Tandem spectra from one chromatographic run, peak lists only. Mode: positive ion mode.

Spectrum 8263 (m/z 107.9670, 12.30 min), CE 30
66.9736 <38.1>
80.0497 <100.0>

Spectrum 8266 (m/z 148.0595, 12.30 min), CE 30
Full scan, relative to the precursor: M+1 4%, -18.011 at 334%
63.6971 <43.6>
84.0444 <100.0>
98.1881 <45.6>
102.0553 <57.2>
148.0594 <61.8>

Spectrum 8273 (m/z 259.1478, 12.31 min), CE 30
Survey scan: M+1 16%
63.0453 <8.1>
77.7586 <8.7>
90.2540 <9.2>
115.7283 <9.5>
154.9691 <100.0>
207.0304 <8.6>

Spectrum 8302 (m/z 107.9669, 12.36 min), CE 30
53.0394 <30.2>
80.0497 <100.0>
93.7332 <23.8>

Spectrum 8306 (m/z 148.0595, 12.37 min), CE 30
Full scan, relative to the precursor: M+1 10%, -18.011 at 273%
63.0067 <34.4>
84.0443 <100.0>
89.0216 <26.3>

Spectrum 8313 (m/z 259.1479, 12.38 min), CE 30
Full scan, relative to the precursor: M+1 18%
51.0391 <6.8>
55.1405 <8.8>
65.7763 <8.9>
67.7431 <7.8>
77.3631 <8.3>
79.8432 <8.3>
103.6622 <7.4>
139.0189 <7.3>
154.9695 <100.0>
199.4854 <8.1>

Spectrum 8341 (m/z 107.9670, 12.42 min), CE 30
50.3679 <62.5>
51.9371 <66.9>
53.1848 <80.7>
64.6326 <64.8>
70.1105 <65.2>
80.0497 <100.0>
101.2227 <71.7>

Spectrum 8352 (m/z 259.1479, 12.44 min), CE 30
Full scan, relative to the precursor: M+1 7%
57.2975 <8.6>
85.2008 <7.3>
104.6988 <11.2>
109.3144 <7.6>
154.9696 <100.0>
161.1296 <8.3>
203.5747 <7.6>
218.6873 <32.1>

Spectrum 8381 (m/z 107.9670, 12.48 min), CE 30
80.0496 <100.0>
89.8591 <23.4>
96.0213 <25.3>

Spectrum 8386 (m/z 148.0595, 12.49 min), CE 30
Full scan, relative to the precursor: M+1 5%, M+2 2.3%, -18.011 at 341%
74.0668 <17.2>
84.0448 <100.0>
102.0555 <21.7>
148.0610 <25.2>

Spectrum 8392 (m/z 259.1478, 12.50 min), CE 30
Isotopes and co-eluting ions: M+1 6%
55.6842 <9.2>
62.9822 <10.8>
80.7032 <7.4>
83.1239 <7.5>
113.4856 <10.1>
154.3704 <8.7>
154.9694 <100.0>
217.3371 <32.0>

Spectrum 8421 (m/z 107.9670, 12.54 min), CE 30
57.6552 <45.5>
71.8514 <51.0>
72.2287 <49.5>
76.2069 <54.9>
80.0496 <100.0>
100.1952 <47.4>

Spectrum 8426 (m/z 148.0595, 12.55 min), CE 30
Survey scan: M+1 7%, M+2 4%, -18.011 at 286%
74.3426 <20.3>
81.7876 <20.8>
84.0445 <100.0>
102.0555 <33.0>
114.7506 <25.8>
119.6211 <19.8>
123.3073 <22.3>
148.0597 <36.9>

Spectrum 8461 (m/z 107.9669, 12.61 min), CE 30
50.3339 <52.6>
58.5150 <56.6>
76.6622 <51.7>
80.0497 <100.0>
87.8668 <55.3>
97.7144 <61.5>

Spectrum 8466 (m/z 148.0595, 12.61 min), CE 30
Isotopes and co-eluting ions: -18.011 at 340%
52.8315 <20.4>
53.3284 <18.6>
55.4673 <16.5>
57.2842 <14.9>
57.2873 <17.8>
71.6929 <16.7>
77.1627 <14.5>
84.0444 <100.0>
92.7496 <16.7>
121.5937 <16.6>
130.0508 <22.9>
133.6878 <16.3>
148.0596 <29.2>

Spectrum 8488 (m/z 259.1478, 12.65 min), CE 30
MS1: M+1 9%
67.9933 <7.6>
77.5890 <7.5>
144.0759 <9.7>
154.9696 <100.0>
174.4065 <9.0>

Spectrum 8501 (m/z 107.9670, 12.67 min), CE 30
80.0498 <100.0>
98.1123 <76.9>

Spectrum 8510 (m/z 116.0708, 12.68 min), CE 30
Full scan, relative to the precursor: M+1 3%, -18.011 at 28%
70.0653 <100.0>
116.0707 <27.3>

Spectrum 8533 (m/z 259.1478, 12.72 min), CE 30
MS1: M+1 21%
138.0161 <7.2>
154.9692 <100.0>

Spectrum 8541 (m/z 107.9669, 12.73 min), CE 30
72.6144 <50.5>
80.0496 <100.0>

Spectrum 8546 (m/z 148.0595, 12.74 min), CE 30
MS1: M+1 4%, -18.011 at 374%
82.0653 <20.3>
84.0444 <100.0>
102.0552 <21.9>
103.0379 <21.3>
148.0593 <31.7>

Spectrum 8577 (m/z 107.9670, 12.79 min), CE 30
80.0496 <100.0>
81.5124 <48.2>

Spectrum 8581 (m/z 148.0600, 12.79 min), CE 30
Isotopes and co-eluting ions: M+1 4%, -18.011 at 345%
52.0547 <14.3>
67.0016 <13.0>
84.0446 <100.0>
137.8215 <12.6>
148.0596 <26.1>

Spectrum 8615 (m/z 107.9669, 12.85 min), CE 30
75.0869 <16.7>
77.9585 <19.9>
80.0496 <100.0>
88.9660 <19.4>

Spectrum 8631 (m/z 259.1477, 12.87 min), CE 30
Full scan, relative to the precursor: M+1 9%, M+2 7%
52.5967 <6.3>
52.5998 <7.1>
58.6767 <7.7>
62.9821 <8.3>
67.8707 <7.4>
108.6632 <8.1>
110.7347 <6.2>
127.0690 <7.5>
144.6462 <7.1>
154.9694 <100.0>

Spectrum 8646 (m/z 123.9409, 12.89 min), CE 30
80.0496 <100.0>
83.0601 <67.0>
96.0446 <96.3>

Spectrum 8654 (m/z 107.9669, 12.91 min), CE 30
62.5139 <27.0>
80.0494 <100.0>
85.9292 <28.8>

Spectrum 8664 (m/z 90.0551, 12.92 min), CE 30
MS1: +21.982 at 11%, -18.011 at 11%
72.0810 <100.0>

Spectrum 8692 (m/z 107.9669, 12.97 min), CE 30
68.3589 <47.0>
76.2925 <50.3>
80.0498 <100.0>
105.1982 <50.7>

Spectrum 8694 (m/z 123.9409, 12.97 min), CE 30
51.9351 <38.4>
80.0497 <61.9>
96.0447 <100.0>

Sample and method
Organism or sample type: Arabidopsis thaliana
Instrument: Thermo Q Exactive HF hybrid Orbitrap
Sample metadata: method: HILIC amide, positive mode; material: plant tissue
Data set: Arabidopsis Nit1 knockout metabolomics
